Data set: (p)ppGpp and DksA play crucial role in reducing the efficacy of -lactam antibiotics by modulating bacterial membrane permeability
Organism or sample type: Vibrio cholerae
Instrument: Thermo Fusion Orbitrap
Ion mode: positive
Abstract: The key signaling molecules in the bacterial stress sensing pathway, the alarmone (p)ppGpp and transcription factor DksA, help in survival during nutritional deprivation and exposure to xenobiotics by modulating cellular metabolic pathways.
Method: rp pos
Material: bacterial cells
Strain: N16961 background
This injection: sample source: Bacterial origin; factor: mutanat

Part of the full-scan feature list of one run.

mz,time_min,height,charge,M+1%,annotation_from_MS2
186.076,4.38,5.7e4,-,-,
531.259,4.41,9.3e4,2,54,
166.086,4.44,7.0e6,1,9,
120.081,4.44,9.8e5,1,10,C8H10N+
188.068,4.47,8.9e4,-,-,
384.734,4.53,2.4e5,2,41,
479.187,4.53,1.3e5,-,-,
501.169,4.53,8.3e4,-,-,
288.192,4.56,3.2e5,1,14,C13H26N3O4+
298.115,4.56,1.9e5,1,13,
617.326,4.56,5.1e4,-,-,
808.357,4.59,1.2e5,1,35,
367.641,4.59,1.0e5,2,39,
404.682,4.59,7.0e4,-,-,
260.161,4.59,5.0e4,-,-,C11H22N3O4+
463.240,4.62,2.9e5,-,-,C19H35N4O9+
362.192,4.62,1.5e5,-,-,
318.202,4.62,1.1e5,-,-,C14H28N3O5+
149.003,4.62,9.6e4,-,-,
525.183,4.65,1.6e5,1,28,
219.134,4.65,9.0e4,-,-,C9H19N2O4+
417.235,4.68,7.0e4,-,-,
233.150,4.71,9.5e4,-,-,
243.183,4.71,7.3e4,-,-,
330.682,4.71,6.6e4,-,-,
461.224,4.74,1.3e5,-,-,
362.138,4.74,7.3e4,-,-,
528.296,4.74,5.3e4,-,-,
260.161,4.80,1.6e5,-,-,C11H22N3O4+
261.145,4.86,1.8e5,1,11,
255.059,4.86,1.2e5,1,11,C8H12N2NaO6+
233.077,4.86,5.1e4,-,-,
302.196,4.89,4.0e5,-,-,
600.310,4.89,2.1e5,2,61,
334.197,4.89,6.9e4,-,-,C14H28N3O6+
346.197,4.89,5.2e4,-,-,
220.118,4.91,3.2e5,-,-,pantothenic acid; C9H17NO5 [M+H]+
242.100,4.91,2.2e5,-,-,
189.123,4.91,8.2e4,-,-,C8H17N2O3+
233.150,4.94,2.9e5,-,-,
209.042,4.94,1.7e5,-,-,
169.050,4.94,8.9e4,-,-,
163.977,4.94,7.1e4,-,-,
497.116,4.94,6.3e4,-,-,
243.183,5.00,2.1e5,2,27,
261.145,5.00,9.9e4,-,-,
318.166,5.03,8.1e4,-,-,C13H24N3O6+
300.192,5.03,6.7e4,1,17,
332.182,5.03,5.4e4,1,35,
376.682,5.03,4.9e4,-,-,
360.213,5.06,1.1e5,-,-,C16H30N3O6+
456.046,5.06,6.1e4,2,30,
749.812,5.06,5.0e4,-,-,
326.110,5.12,2.2e6,1,13,
348.092,5.12,3.9e5,-,-,
152.057,5.12,9.2e4,-,-,
401.737,5.15,9.6e4,-,-,
311.099,5.18,1.3e6,1,13,C12H15N4O6+
719.310,5.18,9.1e5,-,-,
534.277,5.18,5.4e5,1,24,C22H40N5O10+
333.081,5.18,4.6e5,1,12,C12H14N4NaO6+
231.170,5.18,3.6e5,1,10,
137.046,5.18,1.3e5,-,-,
349.055,5.18,6.4e4,-,-,C12H14KN4O6+
229.155,5.21,4.1e5,1,10,
332.218,5.21,6.2e4,-,-,C15H30N3O5+
730.243,5.27,2.4e5,1,36,
302.208,5.27,2.0e5,1,15,
365.625,5.27,1.9e5,2,28,
487.288,5.27,9.6e4,1,21,C21H39N6O7+
316.684,5.27,6.6e4,-,-,
752.226,5.27,5.0e4,1,27,
221.170,5.30,5.6e4,-,-,
487.762,5.33,7.4e4,-,-,
445.253,5.33,5.4e4,-,-,
370.136,5.39,4.9e4,-,-,
205.097,5.45,9.4e5,1,12,Tryptophan; C11H12N2O2 [M+H]+
188.071,5.45,3.2e5,-,-,
227.079,5.45,6.9e4,-,-,
231.170,5.48,1.7e5,1,13,ValylIsoleucine; C11H22N2O3 [M+H]+
293.191,5.48,6.5e4,2,29,
562.272,5.51,5.1e4,-,-,
549.078,5.54,2.8e5,2,34,
728.227,5.54,2.0e5,1,35,
364.617,5.54,6.1e4,-,-,
473.254,5.57,2.9e5,2,49,
298.097,5.60,6.0e5,1,12,5'-methylthioadenosine; C11H15N5O3S [M+H]+
820.849,5.60,8.2e4,-,-,
125.039,5.60,5.6e4,-,-,
615.346,5.63,1.5e5,-,-,
525.260,5.63,6.2e4,2,47,
389.171,5.63,5.5e4,-,-,
350.509,5.66,6.6e4,3,58,
174.022,5.66,5.1e4,-,-,C6H8NO3S+
362.192,5.69,5.1e4,-,-,C15H28N3O7+
383.194,5.72,7.6e4,2,28,
710.854,5.72,6.1e4,-,-,
296.136,5.77,1.6e6,1,13,
396.544,5.77,1.1e5,2,28,
300.192,5.80,2.0e5,1,15,C14H26N3O4+
316.212,5.80,8.2e4,-,-,C16H30NO5+
231.170,5.83,3.4e5,-,-,C11H23N2O3+
314.207,5.83,1.1e5,-,-,
371.217,5.86,8.1e5,3,46,
556.322,5.86,2.4e5,2,56,
473.272,5.86,5.8e4,-,-,
343.708,5.92,1.8e5,2,33,
316.223,6.04,1.2e5,-,-,C15H30N3O4+
786.164,6.07,1.1e5,-,-,
346.197,6.10,7.6e5,1,17,
665.324,6.10,9.0e4,2,51,
359.229,6.19,9.9e4,-,-,C16H31N4O5+
163.977,6.22,6.6e4,-,-,
429.234,6.25,1.0e5,1,19,C19H33N4O7+
316.223,6.25,6.9e4,-,-,C15H30N3O4+
417.235,6.31,5.3e4,1,21,
245.186,6.34,7.1e4,-,-,
507.212,6.40,1.1e5,1,21,C20H35N4O9S+
447.209,6.40,6.3e4,2,56,
417.549,6.45,1.0e5,-,-,
438.222,6.45,5.0e4,-,-,
665.318,6.48,1.6e5,-,-,
674.372,6.51,5.3e4,-,-,
349.183,6.57,5.0e4,-,-,
344.228,6.57,4.9e4,-,-,C14H34NO8+
457.112,6.60,2.3e5,-,-,flavin mononucleotide; C17H21N4O9P [M+H]+
334.176,6.63,1.4e5,1,20,
452.230,6.69,5.5e4,3,54,
662.318,6.69,5.1e4,-,-,
245.186,6.72,7.4e5,1,12,
558.314,6.75,2.2e5,1,27,C25H44N5O9+
474.256,6.75,6.0e4,-,-,
541.280,6.78,2.1e5,2,46,
414.897,6.81,1.7e5,3,57,
392.218,6.81,8.6e4,-,-,
745.386,6.81,7.5e4,1,32,
721.865,6.93,4.9e4,-,-,
359.229,6.96,2.7e5,1,18,C16H31N4O5+
518.282,6.99,7.3e4,1,24,
388.254,6.99,5.4e4,-,-,
445.244,6.99,5.4e4,2,41,
393.210,6.99,5.2e4,1,31,
238.099,6.99,4.9e4,-,-,C13H17ClNO+
377.146,7.13,1.8e5,-,-,Riboflavin; C17H20N4O6 [M+H]+
332.218,7.13,1.2e5,1,14,
481.590,7.13,7.7e4,3,81,
399.128,7.13,6.6e4,-,-,
398.756,7.19,7.7e4,2,29,
573.793,7.19,5.8e4,2,56,
360.213,7.22,1.1e6,1,16,C16H30N3O6+
446.261,7.25,1.1e5,-,-,
443.766,7.28,6.5e5,2,43,
415.254,7.28,4.8e4,-,-,
111.117,7.31,6.3e4,-,-,C8H15+
330.239,7.43,8.7e4,1,18,
714.858,7.46,5.9e5,2,73,
631.330,7.46,1.2e5,1,29,C27H47N6O11+
239.089,7.49,2.1e5,-,-,
217.107,7.49,1.1e5,-,-,C10H17O5+
481.262,7.49,6.5e4,-,-,
459.280,7.49,5.2e4,-,-,
628.982,7.52,5.6e4,3,98,
806.918,7.55,1.4e5,2,77,
572.329,7.58,1.4e5,1,25,C26H46N5O9+
241.068,7.58,9.5e4,-,-,
550.322,7.58,7.4e4,2,51,
425.276,7.61,1.0e5,1,26,C21H37N4O5+
586.650,7.61,9.9e4,1,20,
87.081,7.61,9.8e4,-,-,
342.239,7.61,5.9e4,-,-,diprotin A; C17H31N3O4 [M+H]+
231.170,7.64,1.2e5,1,11,C11H23N2O3+
983.346,7.70,5.6e4,1,48,
344.254,7.70,5.4e4,-,-,
771.399,7.73,2.8e5,2,71,
373.226,7.73,5.5e4,-,-,
360.213,7.76,7.4e4,1,19,
457.248,7.76,5.0e4,-,-,
614.814,7.78,6.2e4,2,80,
564.359,7.78,5.1e4,-,-,
569.314,7.78,4.8e4,-,-,
618.325,7.81,1.1e5,-,-,
111.081,7.81,7.5e4,-,-,C7H11O+
475.326,7.81,5.5e4,-,-,
199.094,7.84,7.5e4,1,8,
374.229,7.84,5.6e4,1,19,
662.914,7.90,1.1e5,2,69,
442.278,7.90,9.0e4,3,64,
558.802,7.96,2.3e5,2,47,
586.207,8.05,1.2e5,2,51,
347.204,8.05,5.9e4,-,-,
487.219,8.08,1.0e6,1,26,C24H31N4O7+
218.212,8.11,1.5e6,1,14,
321.131,8.14,3.4e5,1,18,
441.307,8.14,6.9e4,1,23,
299.149,8.14,6.6e4,-,-,C15H23O6+
262.238,8.20,2.0e5,-,-,C14H32NO3+
142.123,8.20,6.7e4,1,9,
304.248,8.23,9.4e4,1,15,C16H34NO4+
185.115,8.26,8.6e5,1,8,
163.133,8.26,3.7e5,1,9,
